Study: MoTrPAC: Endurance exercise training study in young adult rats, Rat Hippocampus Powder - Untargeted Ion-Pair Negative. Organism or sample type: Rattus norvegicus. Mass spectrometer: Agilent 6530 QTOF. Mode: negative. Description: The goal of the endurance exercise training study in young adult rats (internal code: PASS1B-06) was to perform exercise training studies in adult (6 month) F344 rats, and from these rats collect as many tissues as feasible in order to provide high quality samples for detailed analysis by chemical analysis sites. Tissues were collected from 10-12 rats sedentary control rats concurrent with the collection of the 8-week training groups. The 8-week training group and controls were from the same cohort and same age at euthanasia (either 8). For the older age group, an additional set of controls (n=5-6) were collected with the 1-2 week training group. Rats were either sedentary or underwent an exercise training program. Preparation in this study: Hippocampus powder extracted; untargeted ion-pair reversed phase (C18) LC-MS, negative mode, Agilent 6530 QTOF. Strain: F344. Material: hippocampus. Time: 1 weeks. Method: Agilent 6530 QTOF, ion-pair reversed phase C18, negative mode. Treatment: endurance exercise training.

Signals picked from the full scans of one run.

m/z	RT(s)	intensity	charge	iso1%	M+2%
144.468	514	1.1e3	-	-	-
62.016	514	1.0e3	-	-	-
888.633	515	3.8e3	2	73	-
1056.188	515	3.5e3	-	-	-
1080.137	515	2.7e3	-	-	-
738.086	515	2.7e3	-	-	-
885.625	515	2.6e3	2	82	-
608.115	515	2.1e3	-	-	-
511.064	515	1.6e3	-	-	-
60.746	515	1.5e3	-	-	-
609.129	515	1.5e3	-	-	-
53.004	515	1.4e3	-	-	-
809.060	515	1.4e3	-	-	-
51.228	515	1.2e3	-	-	-
1162.082	515	1.1e3	-	-	-
93.959	515	1.1e3	-	-	-
1141.110	515	1.0e3	-	-	-
926.331	515	1.0e3	-	-	-
1081.141	516	4.0e3	2	73	-
504.046	516	4.0e3	1	30	-
368.038	516	3.8e3	-	-	-
526.028	516	3.5e3	-	-	-
1160.139	516	3.3e3	1	52	-
1182.121	516	3.3e3	-	-	-
896.617	516	3.3e3	2	59	-
900.127	516	2.6e3	-	-	-
507.021	516	1.7e3	-	-	-
65.233	516	1.7e3	-	-	-
67.033	516	1.6e3	-	-	-
1092.132	516	1.6e3	2	75	-
499.990	516	1.3e3	-	-	-
65.152	516	1.2e3	-	-	-
56.245	516	1.2e3	-	-	-
56.171	516	1.1e3	-	-	-
939.103	516	1.1e3	-	-	-
463.991	516	1.1e3	-	-	-
95.951	516	1.1e3	-	-	-
606.086	517	4.4e3	-	-	-
513.036	517	4.0e3	-	-	-
1163.105	517	3.3e3	1	50	-
794.060	517	3.1e3	-	-	-
1106.127	517	3.0e3	1	59	-
731.078	517	3.0e3	1	32	-
1084.647	517	2.8e3	-	-	-
819.085	517	2.6e3	-	-	-
816.045	517	2.4e3	-	-	-
710.117	517	1.9e3	-	-	-
942.113	517	1.8e3	2	92	-
822.059	517	1.5e3	-	-	-
953.146	517	1.4e3	-	-	-
466.014	517	1.4e3	-	-	-
1057.176	517	1.3e3	-	-	-
879.039	517	1.3e3	-	-	-
516.051	517	1.3e3	-	-	-
771.020	517	1.2e3	-	-	-
1100.118	518	4.3e3	1	53	30
835.058	518	2.3e3	-	-	-
1185.094	518	2.2e3	1	52	-
453.017	518	2.1e3	-	-	-
529.002	518	1.9e3	-	-	-
586.048	518	1.3e3	-	-	-
815.024	518	1.3e3	-	-	-
955.972	518	1.2e3	-	-	-
589.021	518	1.0e3	-	-	-
532.044	519	4.0e3	1	23	-
535.018	519	2.8e3	-	-	-
915.111	519	2.1e3	-	-	-
937.091	519	1.9e3	-	-	-
608.029	519	1.8e3	-	-	-
568.048	519	1.7e3	-	-	-
1122.099	519	1.5e3	-	-	-
885.055	520	3.3e3	1	39	-
1191.100	520	1.5e3	-	-	-
611.005	520	1.1e3	-	-	-
920.037	520	9.9e2	-	-	-
516.011	521	3.1e3	-	-	-
1011.310	521	2.3e3	-	-	-
970.034	521	1.6e3	1	44	-
130.944	521	1.5e3	-	-	-
685.967	522	1.6e3	-	-	-
600.989	524	1.8e3	-	-	-
463.013	528	1.3e3	-	-	-
422.998	532	1.2e3	-	-	-
217.003	532	1.1e3	-	-	-
983.994	535	3.3e3	1	35	-
731.092	536	1.1e3	-	-	-
675.107	538	1.1e3	-	-	-
677.092	539	2.6e3	-	-	-
1024.153	539	2.3e3	-	-	-
984.165	539	2.0e3	-	-	-
328.045	539	1.8e3	-	-	-
753.082	539	1.7e3	-	-	-
762.073	539	1.1e3	-	-	-
962.183	540	4.3e3	1	43	-
1002.172	540	4.1e3	1	71	-
671.076	540	2.5e3	-	-	-
731.103	540	1.8e3	-	-	-
740.086	540	1.7e3	-	-	-
871.174	540	1.4e3	-	-	-
947.186	540	1.1e3	-	-	-
